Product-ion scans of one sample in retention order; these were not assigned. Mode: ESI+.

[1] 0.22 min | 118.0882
[75.0269,3]
[77.0423,7]
[89.0621,5]
[91.0562,49]
[94.0424,4]
[95.0195,6]
[95.0508,2]
[96.0107,4]
[97.0283,4]
[104.9547,2]
[106.0558,6]
[115.0558,67]
[116.0588,5]
[118.0881,100]

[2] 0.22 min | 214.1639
[75.0284,8]
[77.0067,8]
[79.0228,100]
[93.0391,7]
[95.0178,27]
[97.0341,8]
[115.0610,6]
[117.0725,11]
[129.0481,12]
[135.0846,7]
[155.1279,8]
[173.1356,6]
[186.9974,10]
[191.1490,11]

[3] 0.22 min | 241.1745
[79.0248,4]
[79.0582,4]
[95.0174,8]
[113.0182,45]
[114.0167,4]
[129.0496,100]
[130.0500,10]
[131.0284,11]
[145.0449,35]
[207.1324,6]
[209.0734,7]
[223.1655,15]
[225.1438,4]
[241.1754,55]

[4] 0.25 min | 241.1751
[77.0054,9]
[93.0723,15]
[111.0397,13]
[113.0189,37]
[129.0483,100]
[130.0491,12]
[145.0457,50]
[163.0129,9]
[163.0771,17]
[168.0591,13]
[169.0854,9]
[207.1357,14]
[219.0941,10]
[241.1729,30]

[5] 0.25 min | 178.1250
[91.0563,100]
[92.0595,7]
[94.0464,3]
[95.0161,3]
[106.0679,3]
[108.0837,3]
[115.0589,4]
[119.0509,45]
[119.0866,4]
[120.0547,4]
[136.0861,3]
[159.0841,5]
[162.1080,4]
[178.1243,57]

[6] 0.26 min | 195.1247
[79.0565,15]
[80.0618,5]
[81.0723,8]
[89.0576,8]
[93.0716,10]
[105.0485,9]
[107.0514,77]
[107.0823,5]
[119.0890,7]
[135.0444,100]
[136.0507,12]
[137.0616,8]
[167.0791,6]
[181.0400,5]

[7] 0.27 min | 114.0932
[86.0605,13]
[89.9518,25]
[90.9523,28]
[95.0510,7]
[107.9646,9]
[108.9597,8]
[114.0914,100]

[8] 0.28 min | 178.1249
[91.0562,100]
[92.0591,8]
[119.0502,34]
[120.0587,3]
[178.1255,22]

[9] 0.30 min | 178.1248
[79.0568,8]
[91.0563,100]
[92.0581,12]
[105.0467,3]
[119.0508,38]
[120.0543,7]
[135.1106,3]
[149.0875,3]
[178.1255,27]

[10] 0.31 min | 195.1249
[77.0425,9]
[80.0591,5]
[83.0463,7]
[89.0659,10]
[91.0561,14]
[95.0504,6]
[106.0643,5]
[107.0517,58]
[123.0814,6]
[124.0839,6]
[135.0450,100]
[136.0557,11]
[187.0030,5]
[195.1223,13]

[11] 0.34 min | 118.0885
[93.9544,20]
[94.9422,4]
[100.1166,10]
[118.0879,100]

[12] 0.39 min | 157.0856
[74.9438,58]
[76.9354,74]
[82.0310,55]
[91.0542,41]
[92.9480,51]
[95.0132,100]
[113.0207,36]
[113.0609,96]
[120.0841,48]
[124.0512,62]
[135.9527,41]
[141.1512,54]
[142.0563,48]

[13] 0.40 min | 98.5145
[74.9987,26]
[84.0024,51]
[87.0070,74]
[88.9454,30]
[89.9497,67]
[90.9492,100]
[93.0117,86]
[97.0108,38]

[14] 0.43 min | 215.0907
[82.0763,16]
[90.9022,13]
[95.0176,14]
[95.0916,14]
[107.0889,23]
[108.9932,17]
[122.0199,22]
[142.0779,12]
[153.1327,12]
[173.0385,12]
[178.1266,13]
[187.0432,18]
[201.2500,13]
[215.0913,100]

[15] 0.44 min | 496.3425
[81.0729,4]
[86.0984,78]
[87.1011,4]
[98.9866,8]
[104.1089,36]
[105.1135,4]
[110.0751,3]
[125.0022,56]
[125.1023,2]
[126.0046,3]
[143.0104,6]
[184.0754,100]
[190.9623,5]
[496.3391,27]

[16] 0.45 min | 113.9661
[84.9618,12]
[89.9543,62]
[90.9502,61]
[91.0010,28]
[92.9522,28]
[96.0800,14]
[100.0070,14]
[100.9459,19]
[106.0516,13]
[107.9416,14]
[107.9621,23]
[108.9594,100]
[110.9618,24]
[113.9674,29]

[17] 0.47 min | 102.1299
[86.0154,76]
[88.0262,100]
[88.1113,100]
[91.0219,28]
[97.0283,70]
[100.0071,59]
[100.0237,80]

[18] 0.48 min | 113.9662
[74.9368,7]
[79.0548,6]
[87.0035,7]
[89.9527,53]
[90.9504,100]
[91.0026,4]
[92.0035,8]
[96.0860,14]
[97.9866,5]
[99.9462,19]
[100.9443,7]
[107.9623,9]
[108.9597,22]
[113.9652,5]

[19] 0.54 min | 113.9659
[85.0737,5]
[87.0266,6]
[89.9531,29]
[90.9492,72]
[91.9495,10]
[92.0269,6]
[99.0097,6]
[99.0277,5]
[99.9772,7]
[100.0297,9]
[107.9446,5]
[107.9667,6]
[108.9601,100]
[113.9689,8]

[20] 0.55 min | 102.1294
[78.0166,31]
[79.0215,100]
[84.9606,47]
[86.0852,11]
[87.0706,49]
[90.9463,22]
[97.0160,21]
[97.0330,62]
[98.9421,19]
[102.1283,62]

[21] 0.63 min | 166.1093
[81.0687,8]
[84.9620,100]
[87.0471,28]
[95.0857,8]
[102.9726,34]
[113.9664,8]
[116.9693,7]
[120.9819,13]
[125.9899,9]
[138.9946,8]
[140.9468,9]
[145.0308,7]
[151.1023,7]
[161.0150,8]

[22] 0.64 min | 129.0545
[82.0692,8]
[84.9616,23]
[86.0152,12]
[88.9967,7]
[92.9008,7]
[93.0582,9]
[97.0094,100]
[100.0762,15]
[102.0709,10]
[103.0522,8]
[112.0292,12]
[112.1027,10]
[114.0459,24]

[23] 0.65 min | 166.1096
[79.0562,12]
[84.9613,100]
[87.0478,18]
[91.0562,10]
[97.0467,10]
[102.9725,36]
[105.0465,12]
[107.0483,11]
[109.0578,11]
[120.9831,30]
[123.0861,11]
[124.0894,11]
[148.0046,12]
[150.0718,12]

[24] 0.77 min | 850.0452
[185.9441,5]
[192.0040,9]
[245.9391,14]
[248.9171,7]
[258.9683,6]
[299.9220,6]
[319.9242,8]
[543.9644,19]
[544.9615,7]
[563.9660,12]
[583.9832,5]
[807.9990,100]
[809.0041,22]
[850.0444,14]

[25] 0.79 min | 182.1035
[74.9553,10]
[83.0492,11]
[90.9502,12]
[95.0494,14]
[97.9679,8]
[107.9546,9]
[111.0377,8]
[113.9541,15]
[114.0363,10]
[117.0696,14]
[118.9424,15]
[122.1028,9]
[125.0989,9]
[131.9757,100]

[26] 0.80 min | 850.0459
[153.0065,8]
[173.9945,11]
[234.9617,11]
[245.9429,15]
[246.9271,8]
[250.9243,9]
[257.9452,6]
[368.9907,8]
[451.9647,8]
[563.9673,15]
[675.9824,21]
[676.9886,7]
[807.9980,100]
[809.0045,10]

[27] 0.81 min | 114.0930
[79.0568,8]
[86.0635,8]
[86.0988,12]
[87.0425,9]
[88.9521,6]
[90.9509,12]
[95.0165,9]
[95.0537,9]
[96.9617,9]
[107.9607,6]
[108.9632,4]
[114.0929,100]

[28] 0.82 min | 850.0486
[175.9891,7]
[181.9907,6]
[183.9548,6]
[243.9387,10]
[247.9326,6]
[299.9290,7]
[317.9385,7]
[319.9313,9]
[359.9505,8]
[655.9671,11]
[675.9915,12]
[807.9993,100]
[809.0005,16]
[850.0417,14]

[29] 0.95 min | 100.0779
[88.0209,17]
[97.0304,24]
[98.0560,19]
[100.0790,100]

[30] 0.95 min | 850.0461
[124.0445,9]
[175.9895,17]
[185.9508,11]
[234.9611,11]
[245.9375,21]
[246.9279,15]
[266.9307,12]
[299.9301,20]
[337.9452,10]
[655.9776,18]
[675.9795,23]
[808.0019,100]
[809.0027,26]
[850.0427,28]

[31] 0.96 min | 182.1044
[74.9558,22]
[79.0582,23]
[89.0626,30]
[90.9495,52]
[95.0493,18]
[97.9737,33]
[106.9650,26]
[108.9605,66]
[113.9664,97]
[118.9432,25]
[131.9747,100]
[136.9530,34]
[141.9603,32]
[149.9850,26]

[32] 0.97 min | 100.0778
[83.0883,14]
[86.0219,16]
[87.0234,15]
[100.0780,100]

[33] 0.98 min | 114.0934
[78.0205,19]
[79.0567,24]
[86.0637,17]
[90.9490,58]
[95.0186,14]
[110.9782,11]
[114.0936,100]

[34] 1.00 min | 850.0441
[245.9383,22]
[264.9403,11]
[299.9292,12]
[317.9411,7]
[318.9323,8]
[329.9749,6]
[411.9461,8]
[431.9576,8]
[543.9585,8]
[549.7376,6]
[675.9891,14]
[808.0017,100]
[809.0088,14]
[850.0321,6]

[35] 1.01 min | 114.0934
[78.9526,9]
[79.0546,22]
[84.0190,10]
[90.9509,19]
[91.0570,7]
[96.0250,15]
[96.0514,15]
[96.0831,7]
[100.0291,10]
[105.0482,10]
[108.9594,21]
[114.0935,100]

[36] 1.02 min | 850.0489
[182.9742,5]
[185.9486,5]
[192.0075,5]
[245.9362,22]
[246.9195,5]
[299.9258,8]
[324.8966,5]
[339.9494,7]
[431.9484,4]
[563.9803,8]
[675.9781,9]
[808.0028,100]
[809.0011,15]
[850.0527,7]

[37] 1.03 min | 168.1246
[83.0550,17]
[84.9623,100]
[86.0039,12]
[90.0687,9]
[95.0051,10]
[100.0418,11]
[102.9731,22]
[105.0490,10]
[108.0573,9]
[109.1041,23]
[116.9682,10]
[117.9700,11]
[120.9826,10]
[147.9837,9]

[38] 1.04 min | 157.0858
[79.0001,10]
[79.0597,13]
[81.0781,10]
[90.9493,30]
[97.0094,100]
[107.0196,9]
[112.0292,8]
[114.9711,8]
[125.0039,34]
[125.9623,14]
[126.9562,8]
[141.9736,9]
[148.0253,8]
[157.0851,10]

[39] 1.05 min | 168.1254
[84.9626,100]
[89.0634,10]
[102.9727,94]
[105.0465,11]
[111.0479,25]
[116.0652,14]
[116.9692,16]
[120.9821,17]
[123.0194,15]
[138.9925,27]
[140.9902,12]
[143.9915,13]
[150.1034,16]
[151.0957,19]

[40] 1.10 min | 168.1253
[79.0571,22]
[81.0345,12]
[84.9612,100]
[90.9482,7]
[91.0608,8]
[93.0750,10]
[97.0714,10]
[102.9736,19]
[105.0232,8]
[108.0964,9]
[116.9654,11]
[120.9817,7]
[123.0876,10]
[125.9894,14]

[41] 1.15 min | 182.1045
[81.0723,16]
[90.9501,32]
[97.9678,20]
[102.9730,13]
[105.0362,29]
[108.9598,23]
[113.9657,35]
[114.9720,14]
[115.9804,34]
[118.9495,12]
[131.9757,100]
[136.9572,16]
[141.9615,12]
[153.9548,22]

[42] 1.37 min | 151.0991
[79.0564,60]
[81.0391,15]
[81.0727,41]
[83.0493,29]
[89.0605,11]
[93.0562,11]
[97.0103,100]
[99.0046,40]
[105.0725,37]
[107.0508,14]
[111.0463,12]
[115.0224,11]
[122.0214,49]
[123.0164,14]

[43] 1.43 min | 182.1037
[74.9542,25]
[79.0582,17]
[83.0511,16]
[89.0649,17]
[90.9499,26]
[95.0919,15]
[108.9589,33]
[113.9654,69]
[115.9830,22]
[119.9473,17]
[131.9769,100]
[143.9797,17]
[153.9555,38]
[156.0656,15]

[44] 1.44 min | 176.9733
[78.9996,28]
[84.9607,45]
[90.9492,53]
[91.0577,34]
[93.0721,51]
[95.0107,31]
[97.0095,100]
[100.9447,31]
[108.9600,30]
[113.9669,26]
[125.9627,49]
[131.9762,23]
[135.9459,51]
[153.9557,33]

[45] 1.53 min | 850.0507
[101.9929,6]
[243.9437,7]
[245.9432,12]
[265.0302,5]
[317.9361,4]
[359.9509,4]
[451.9545,7]
[543.9726,6]
[563.9685,8]
[675.9748,15]
[693.9929,8]
[808.0032,100]
[808.9948,7]
[850.0483,6]

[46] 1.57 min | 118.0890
[80.9500,18]
[100.1143,9]
[100.9338,15]
[108.9579,8]
[115.0554,26]
[116.0600,15]
[118.0892,100]

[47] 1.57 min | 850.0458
[154.9996,11]
[175.9898,15]
[245.9352,18]
[299.9323,8]
[317.9482,14]
[319.9462,18]
[339.9412,9]
[523.9551,11]
[564.9765,9]
[675.9799,19]
[693.9960,12]
[765.9622,16]
[808.0039,100]
[808.9906,20]

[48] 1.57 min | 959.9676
[187.0571,13]
[301.9862,13]
[330.9768,13]
[334.9942,13]
[353.9179,13]
[368.8877,14]
[453.9478,13]
[565.9410,23]
[571.4130,14]
[713.9585,15]
[722.8306,19]
[925.0483,15]
[957.9940,100]
[959.9664,38]

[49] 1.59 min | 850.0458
[92.0341,8]
[101.9927,4]
[182.9732,7]
[245.9365,5]
[246.9124,4]
[319.9336,6]
[431.9447,6]
[563.9574,9]
[675.9782,17]
[765.9528,4]
[808.0011,100]
[808.9982,17]
[809.9935,4]
[850.0505,4]

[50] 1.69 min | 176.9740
[79.0002,24]
[79.0575,18]
[89.9398,18]
[90.9487,32]
[91.0559,100]
[93.0729,24]
[97.0095,69]
[97.0679,26]
[107.9525,33]
[108.9600,48]
[125.0063,21]
[125.9639,20]
[130.0658,17]
[144.0959,18]

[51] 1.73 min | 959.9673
[280.0677,18]
[346.9774,18]
[357.9129,23]
[384.9511,18]
[411.1732,17]
[427.6978,18]
[441.0962,17]
[532.1044,18]
[603.9144,17]
[628.0037,17]
[676.0029,17]
[693.9499,16]
[733.5165,19]
[957.9940,100]

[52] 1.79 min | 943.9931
[83.0250,16]
[107.9647,19]
[198.0353,22]
[451.1332,15]
[515.9072,11]
[558.8011,14]
[564.7851,17]
[565.7525,15]
[602.4515,18]
[633.2318,11]
[657.8272,12]
[662.1813,12]
[771.6516,10]
[943.9839,100]

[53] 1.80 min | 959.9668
[191.9620,15]
[286.9723,18]
[333.9188,17]
[357.9303,15]
[375.0091,15]
[423.3391,16]
[601.9525,18]
[629.7506,13]
[656.6417,16]
[713.9548,22]
[789.9960,14]
[825.9733,18]
[916.9244,12]
[958.0004,100]

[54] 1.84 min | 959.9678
[95.0117,14]
[106.9692,12]
[149.9539,12]
[247.9372,21]
[249.9044,16]
[407.0593,13]
[446.9286,12]
[580.7693,14]
[601.9346,13]
[614.4114,13]
[711.9454,13]
[825.9704,16]
[957.9952,100]
[959.9644,23]

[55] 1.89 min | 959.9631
[143.0925,25]
[256.9720,15]
[300.9833,20]
[368.8596,15]
[422.8841,19]
[492.8930,18]
[496.7673,17]
[677.9883,14]
[692.2514,18]
[693.9444,17]
[754.5530,16]
[922.0090,19]
[957.9991,100]
[959.9688,26]

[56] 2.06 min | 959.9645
[185.9554,32]
[338.9890,16]
[357.9265,22]
[373.9182,16]
[403.3776,16]
[423.2976,24]
[539.6529,16]
[561.1224,19]
[713.9621,22]
[714.9443,16]
[715.9865,18]
[825.9622,20]
[923.9917,16]
[957.9847,100]

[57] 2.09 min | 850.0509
[95.0079,5]
[175.9851,7]
[246.9263,14]
[247.9251,9]
[317.9387,9]
[319.9317,9]
[431.9480,13]
[451.9515,6]
[543.9627,10]
[563.9570,7]
[583.9807,6]
[675.9855,14]
[808.0030,100]
[808.9963,25]

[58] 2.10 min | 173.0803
[78.0481,13]
[84.9623,100]
[103.0610,15]
[114.0942,12]
[120.9854,22]
[125.9889,13]
[129.0579,12]
[131.0876,15]
[136.9353,12]
[138.9926,22]
[146.0287,13]
[146.9764,14]
[150.0143,12]
[173.0838,70]

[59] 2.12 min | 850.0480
[92.0331,9]
[151.0102,6]
[153.0074,6]
[175.9893,8]
[232.9222,10]
[245.9386,11]
[254.9756,7]
[266.9269,6]
[319.9412,6]
[563.9677,9]
[675.9822,25]
[808.0031,100]
[809.0032,20]
[850.0536,13]

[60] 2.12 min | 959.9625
[244.9331,14]
[256.9755,15]
[291.9632,15]
[344.9400,14]
[371.9568,16]
[428.8442,13]
[556.8758,18]
[589.8221,16]
[632.1520,12]
[640.5117,17]
[737.7903,14]
[863.9825,14]
[957.9852,100]
[959.9587,28]

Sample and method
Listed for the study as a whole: Mus musculus, Trypanosoma cruzi
Acquired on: maXis
Title: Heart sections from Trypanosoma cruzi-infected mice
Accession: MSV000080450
